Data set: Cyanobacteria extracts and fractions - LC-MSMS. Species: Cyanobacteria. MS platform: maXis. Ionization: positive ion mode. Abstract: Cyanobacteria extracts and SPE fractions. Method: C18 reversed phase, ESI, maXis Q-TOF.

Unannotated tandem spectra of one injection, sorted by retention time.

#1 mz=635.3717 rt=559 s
#m/z,int
635.3709,100
633.4216,3
633.1528,5
555.4076,1
554.4535,1
553.4548,2
553.3207,1
310.2975,1
282.9591,1
271.1021,1
160.9294,1
142.9133,7
107.9356,1

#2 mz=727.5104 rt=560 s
#m/z,int
727.5109,100
725.5050,8
725.3482,5
685.4387,4
673.3815,2
671.3428,3
669.3256,5
659.4175,2
658.4123,2
657.4119,9
605.4648,13
604.4493,2
603.5298,2
603.4519,4
599.4968,4
589.2970,2
587.4632,2
585.4581,2
577.5153,3
565.3265,2
443.2546,2
355.0727,2
339.1385,2
173.1311,3
158.9390,3
148.9721,4
142.9128,4
80.9130,2

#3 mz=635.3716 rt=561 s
#m/z,int
635.3719,100
633.4262,1
633.1450,3
632.4166,1
557.4277,1
556.4266,1
555.4152,1
554.4607,1
553.4548,1
310.3024,1
309.3127,1
190.8893,1
142.9135,3

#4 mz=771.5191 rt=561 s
#m/z,int
771.5101,13
705.3826,7
705.3062,4
675.3706,4
669.3497,4
637.3738,12
636.3699,21
635.3746,52
605.3624,9
603.5309,13
600.4989,3
578.5331,5
577.5098,9
551.5126,3
285.0295,3
265.2358,8
262.2355,4
195.9858,4
194.9829,100
142.9131,11

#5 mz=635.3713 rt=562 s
#m/z,int
635.3713,100
633.3529,1
633.1502,3
556.4190,1
555.4734,1
555.4103,2
553.4529,1
535.4395,1
142.9140,4
125.9078,1

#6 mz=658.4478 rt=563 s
#m/z,int
656.4005,31
655.4863,5
655.3965,58
622.3562,3
621.3562,8
536.4146,3
535.4394,18
534.4326,46
533.4306,100
299.0518,5
286.9827,4
223.0505,4
142.9121,9

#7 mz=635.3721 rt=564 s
#m/z,int
635.3723,100
633.4736,1
633.1492,2
556.4082,1
555.4140,2
553.4571,1
142.9132,5

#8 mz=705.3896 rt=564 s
#m/z,int
705.3894,33
703.5488,3
673.3633,4
671.3348,6
669.3304,9
639.3762,3
639.3198,3
638.3864,4
637.3785,18
636.3738,40
635.3704,100
633.3367,5
623.3762,5
551.3453,4
540.3490,3
387.1484,7
359.0194,3
355.0591,8
142.9121,6

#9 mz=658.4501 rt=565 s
#m/z,int
656.4071,23
655.4026,34
624.3806,3
621.3525,8
619.3757,4
575.4551,4
536.4601,3
535.4412,11
534.4349,31
533.4312,100
460.2953,7
237.0639,5
142.9105,9

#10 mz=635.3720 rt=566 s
#m/z,int
635.3721,100
633.1547,1
556.4213,1
555.4128,2
142.9131,3

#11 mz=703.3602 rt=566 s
#m/z,int
670.3322,5
669.3375,9
638.3784,5
637.3776,16
636.3751,44
635.3725,100
355.0591,6
299.0500,4
225.0263,3
223.0436,4
142.9135,6

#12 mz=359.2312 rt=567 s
#m/z,int
359.2317,100
357.1815,5

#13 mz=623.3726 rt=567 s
#m/z,int
623.3721,100
558.0148,26
541.0099,6
540.0043,79
477.9859,26
475.9908,17
457.9816,4
455.9781,10
415.9673,12
413.9692,10
393.9640,16
353.9482,4
351.9522,9
331.9460,12
291.9243,5
289.9336,6
142.9131,6

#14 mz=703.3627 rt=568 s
#m/z,int
669.3355,5
637.3751,12
636.3766,40
635.3727,100
623.3723,4
355.0552,4
223.0440,3
142.9136,6

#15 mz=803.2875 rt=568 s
#m/z,int
638.3857,6
637.3770,17
636.3741,41
635.3710,100
142.9111,5

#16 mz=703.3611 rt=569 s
#m/z,int
671.3499,3
669.3367,6
637.3788,15
636.3760,48
635.3714,100
623.3670,4
355.0596,5
142.9119,5

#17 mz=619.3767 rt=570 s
#m/z,int
619.3796,17
616.5888,5
602.0240,3
558.0150,25
541.0016,7
540.0037,85
521.4317,6
477.9834,32
475.9887,20
457.9785,7
455.9820,16
416.9537,3
415.9671,7
413.9702,8
395.9626,3
393.9637,16
373.9582,4
353.9470,3
351.9510,5
331.9402,4
291.9283,3
290.9140,4
289.9282,4
287.9319,3
274.9197,4
269.9215,3
142.9126,100

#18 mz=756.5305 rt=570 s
#m/z,int
756.5319,100
754.5580,2
691.4000,2
687.3860,1
685.3032,1
674.3473,2
673.3801,2
673.3393,1
671.3516,2
655.3433,1
654.3332,2
653.3300,4
651.3300,2
649.2967,2
638.3785,2
635.3714,13
625.3740,2
624.3783,4
623.3691,11
621.3798,2
620.3795,4
619.3732,11
242.8481,2
226.8547,2
173.1310,4
142.9131,10

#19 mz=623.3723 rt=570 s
#m/z,int
623.3719,100
621.3793,3
620.3777,3
558.0170,18
541.0065,5
540.0032,54
478.9830,3
477.9874,19
475.9899,12
457.9777,4
455.9832,9
415.9669,9
413.9723,7
411.9763,2
393.9649,12
352.9352,2
351.9505,5
331.9464,6
329.9487,2
290.9144,3
289.9299,4
269.9202,3
144.9089,4
142.9122,22

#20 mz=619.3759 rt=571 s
#m/z,int
619.3759,17
558.0193,23
541.0073,4
540.0037,54
521.4288,5
477.9842,23
475.9885,13
455.9821,8
415.9662,8
413.9698,8
393.9632,12
351.9521,6
331.9418,6
144.9082,4
142.9124,100

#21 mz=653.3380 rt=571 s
#m/z,int
653.3400,49
651.3973,7
650.3915,13
160.9263,3
142.9124,100

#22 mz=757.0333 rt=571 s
#m/z,int
757.0326,100
755.4510,2
755.3319,2
687.3652,2
679.3819,2
678.4369,2
677.3808,3
653.3284,13
652.3225,2
651.3239,6
643.4240,2
638.3994,3
637.3905,6
636.3776,3
635.3702,6
625.3682,3
624.3757,11
623.3704,28
621.3802,5
620.3800,9
619.3785,22
607.3701,2
539.3575,2
232.8850,3
231.1769,2
194.9841,2
173.1304,2
142.9133,27

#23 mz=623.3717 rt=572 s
#m/z,int
623.3710,100
621.3766,2
620.3799,3
558.0132,11
541.0051,4
540.0049,32
478.9745,2
477.9865,12
475.9896,8
457.9807,2
455.9815,5
415.9684,3
413.9723,4
395.9561,2
393.9649,7
373.9561,2
353.9443,2
352.9375,2
351.9475,4
331.9424,4
329.9453,1
311.9397,1
289.9254,2
267.9243,2
144.9086,3
142.9128,19

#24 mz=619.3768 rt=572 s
#m/z,int
619.3756,14
558.0154,12
540.0041,40
522.4305,4
521.4271,6
477.9864,14
475.9895,5
455.9833,6
415.9676,4
413.9724,6
393.9633,9
160.9249,4
144.9096,4
142.9125,100

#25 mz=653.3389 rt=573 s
#m/z,int
653.3370,59
651.3941,9
650.3939,12
160.9245,4
144.9097,4
142.9126,100

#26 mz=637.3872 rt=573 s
#m/z,int
637.3874,100
635.3722,61
635.1431,6
634.1547,3
581.3568,3
297.1191,2
142.9131,25

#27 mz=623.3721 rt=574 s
#m/z,int
623.3712,100
620.3807,2
558.0141,5
543.4100,2
541.0089,2
540.0043,21
477.9845,8
475.9876,4
457.9773,1
455.9808,4
415.9665,3
413.9695,3
395.9583,1
393.9627,4
353.9477,1
351.9515,1
331.9443,3
329.9483,1
291.9285,1
289.9311,1
287.9325,1
269.9231,1
144.9090,2
142.9124,11

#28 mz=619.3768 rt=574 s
#m/z,int
619.3768,16
558.0152,12
543.4128,5
541.0061,3
540.0042,39
522.4291,3
521.4296,11
477.9853,9
475.9899,9
455.9828,8
393.9648,8
351.9496,4
331.9437,5
160.9242,5
144.9097,5
142.9125,100

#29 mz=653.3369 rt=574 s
#m/z,int
653.3389,63
651.3984,8
650.3915,23
160.9255,8
144.9088,4
142.9127,100

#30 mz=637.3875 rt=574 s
#m/z,int
637.3880,100
635.4586,1
635.3705,21
635.1514,4
634.1462,2
605.3615,4
601.3326,1
582.3644,1
581.3628,3
558.4342,1
557.4395,1
555.3647,1
459.2802,1
379.1696,1
353.1808,1
351.1704,1
339.1571,1
311.1432,1
309.1268,1
297.1220,1
281.0897,1
227.0412,1
215.0186,1
207.0479,2
203.0044,1
195.0483,1
168.9898,1
142.9121,10

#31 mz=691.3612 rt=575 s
#m/z,int
689.5062,3
654.3318,4
653.3304,11
652.3317,5
637.3931,5
625.3776,13
624.3753,38
623.3716,100
620.3777,6
142.9126,21

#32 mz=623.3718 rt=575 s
#m/z,int
623.3710,100
620.3793,2
558.0135,6
544.4164,1
543.4108,1
541.0071,2
540.0042,20
478.9884,1
477.9848,8
475.9895,5
457.9775,1
455.9841,3
415.9651,3
413.9707,3
393.9625,4
352.9330,1
351.9512,2
331.9422,2
329.9431,1
291.9259,1
290.9108,1
289.9288,1
269.9224,1
144.9089,2
142.9126,16

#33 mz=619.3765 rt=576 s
#m/z,int
619.3763,19
558.0145,9
540.0044,29
521.4296,4
477.9838,11
475.9893,6
455.9810,6
415.9662,4
413.9671,4
393.9587,4
331.9434,4
160.9255,4
144.9092,5
142.9125,100

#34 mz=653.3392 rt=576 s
#m/z,int
653.3369,72
651.3902,10
650.3930,28
619.3806,4
160.9254,5
144.9115,4
142.9125,100

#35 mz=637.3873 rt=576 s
#m/z,int
637.3874,100
635.3706,7
635.1501,1
634.1471,1
623.4912,1
605.3658,4
601.3276,1
581.3566,2
558.4331,1
557.4384,1
440.4345,1
380.1908,1
310.3011,1
213.0241,1
142.9134,7
126.9151,1
125.9051,1

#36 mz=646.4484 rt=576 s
#m/z,int
644.4433,34
644.3428,34
643.4311,48
643.3416,32
607.3692,7
606.3654,17
605.3636,23
581.3588,33
569.4035,8
548.4437,11
547.4427,26
524.4511,13
523.4410,16
522.4311,47
521.4294,100
500.4384,13
238.0629,6
191.0141,6
142.9129,91

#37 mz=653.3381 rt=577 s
#m/z,int
653.3385,56
651.3914,10
650.3940,17
619.3746,3
160.9258,6
142.9127,100

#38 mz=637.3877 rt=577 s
#m/z,int
637.3870,100
635.3706,8
635.1508,2
634.1807,1
582.3540,1
581.3584,2
557.4235,2
293.2189,1
231.0444,1
160.9266,1
158.8881,1
142.9119,7
80.9113,1

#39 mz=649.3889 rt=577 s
#m/z,int
649.3888,89
647.4442,6
582.3635,4
581.3631,15
523.4415,7
522.4395,4
521.4260,11
160.9240,5
142.9131,100

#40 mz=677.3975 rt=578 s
#m/z,int
677.3943,41
675.3770,14
674.3533,4
642.4297,5
641.4197,20
623.3752,6
620.3867,4
619.3755,22
609.3781,4
608.3793,8
607.3769,23
535.4519,4
534.3920,3
533.3814,5
497.4020,3
164.8970,18
160.9261,3
144.9095,4
142.9122,100
80.9129,4

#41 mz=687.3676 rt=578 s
#m/z,int
685.4207,13
655.3395,3
654.3416,3
653.3328,18
652.3231,12
651.3249,35
649.3847,5
649.3060,4
627.3975,3
625.3851,4
623.3710,11
621.3787,8
620.3847,23
619.3753,35
299.0467,4
164.8988,6
160.9243,3
144.9089,8
142.9125,100
125.9086,8

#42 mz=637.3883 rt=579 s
#m/z,int
637.3870,100
635.3774,6
635.1502,2
634.1455,2
603.3624,1
581.3564,2
558.4219,1
557.4398,1
412.1313,1
379.1839,1
237.0611,1
160.9246,1
158.8890,1
142.9126,3
125.9074,1

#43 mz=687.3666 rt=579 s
#m/z,int
685.4372,9
654.3336,6
653.3264,9
652.3272,10
651.3243,18
649.3768,3
623.3645,5
621.3875,4
620.3798,20
619.3760,52
607.3795,5
164.8979,10
160.9233,7
142.9124,100

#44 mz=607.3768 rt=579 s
#m/z,int
607.3774,100
605.4207,4
605.3751,2
359.0170,1
355.0587,2
266.9854,1
237.0600,2
144.9070,3
142.9133,39

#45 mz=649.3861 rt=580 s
#m/z,int
649.3889,77
647.4771,3
523.4413,4
521.4254,4
160.9264,3
142.9124,100

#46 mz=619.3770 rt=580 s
#m/z,int
619.3765,13
558.0171,4
540.0026,13
477.9841,6
475.9906,3
455.9845,4
393.9641,3
160.9245,4
144.9108,4
142.9126,100

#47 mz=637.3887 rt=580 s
#m/z,int
637.3879,100
635.3744,3
635.1485,3
634.4219,1
634.1420,1
557.4365,2
499.4296,1
310.3053,1
277.1353,1
158.8911,1
142.9115,2
82.9112,1

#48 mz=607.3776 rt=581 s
#m/z,int
607.3772,100
605.3807,2
604.5222,2
604.3976,2
539.3470,2
359.0186,1
160.9250,4
142.9131,39

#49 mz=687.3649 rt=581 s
#m/z,int
685.4417,6
654.3239,3
653.3302,11
652.3279,6
651.3206,16
621.3790,9
620.3802,14
619.3748,38
607.3738,3
164.8977,6
160.9255,6
144.9109,5
142.9131,100

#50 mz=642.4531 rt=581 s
#m/z,int
640.4044,33
640.3267,8
639.5010,6
639.3936,100
639.3193,11
605.3517,8
576.3661,6
521.4403,6
517.4434,5
501.4330,5
500.4259,18
499.4203,39
142.9114,37

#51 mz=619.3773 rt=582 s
#m/z,int
619.3769,15
558.0146,3
540.0051,15
477.9860,5
455.9846,3
160.9242,4
144.9097,4
142.9125,100
